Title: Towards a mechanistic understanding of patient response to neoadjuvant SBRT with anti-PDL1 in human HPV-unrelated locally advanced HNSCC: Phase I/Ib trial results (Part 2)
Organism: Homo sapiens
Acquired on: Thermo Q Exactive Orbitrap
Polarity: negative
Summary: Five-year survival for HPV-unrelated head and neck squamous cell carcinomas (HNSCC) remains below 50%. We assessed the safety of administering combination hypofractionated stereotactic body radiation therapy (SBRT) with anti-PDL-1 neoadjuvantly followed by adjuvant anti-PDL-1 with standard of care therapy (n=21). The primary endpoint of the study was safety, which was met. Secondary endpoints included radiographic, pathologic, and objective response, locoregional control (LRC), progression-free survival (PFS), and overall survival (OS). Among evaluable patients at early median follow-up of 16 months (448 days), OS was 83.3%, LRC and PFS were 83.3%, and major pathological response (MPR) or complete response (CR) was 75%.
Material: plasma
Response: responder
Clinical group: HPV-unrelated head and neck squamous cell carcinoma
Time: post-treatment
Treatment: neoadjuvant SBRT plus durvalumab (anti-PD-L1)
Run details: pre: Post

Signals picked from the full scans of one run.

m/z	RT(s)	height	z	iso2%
161.063	106	2.0e4	-	-
142.050	106	1.9e4	-	-
267.124	106	1.8e4	-	-
243.033	107	1.3e5	-	-
231.123	107	5.8e4	-	-
179.107	107	4.4e4	-	-
307.031	107	2.1e4	-	-
341.161	107	1.5e4	-	-
369.174	107	1.6e5	-	-
183.102	107	1.2e5	-	-
443.156	107	8.6e4	-	-
464.301	107	8.2e4	-	-
79.955	107	7.0e4	-	-
207.065	107	6.5e4	-	-
195.066	107	5.6e4	-	-
465.249	107	5.4e4	-	-
637.323	107	4.8e4	-	-
627.375	107	4.6e4	-	-
417.213	107	4.2e4	-	-
271.065	107	4.0e4	-	-
139.075	107	2.6e4	-	-
342.998	107	1.7e4	-	-
327.181	107	1.4e4	-	-
209.081	108	4.8e4	-	-
226.943	108	3.3e4	-	-
151.075	108	2.6e4	-	-
127.111	108	1.9e4	-	-
483.061	108	1.3e5	-	-
175.079	108	9.2e4	1	-
567.317	108	8.1e4	1	-
352.086	108	7.1e4	-	-
321.147	108	5.8e4	-	-
141.091	108	5.3e4	-	-
179.070	108	4.9e4	-	-
93.000	108	4.7e4	-	-
313.119	108	4.2e4	-	-
225.076	108	4.1e4	-	-
209.085	108	3.7e4	-	-
341.002	108	3.1e4	-	-
208.109	108	2.9e4	-	-
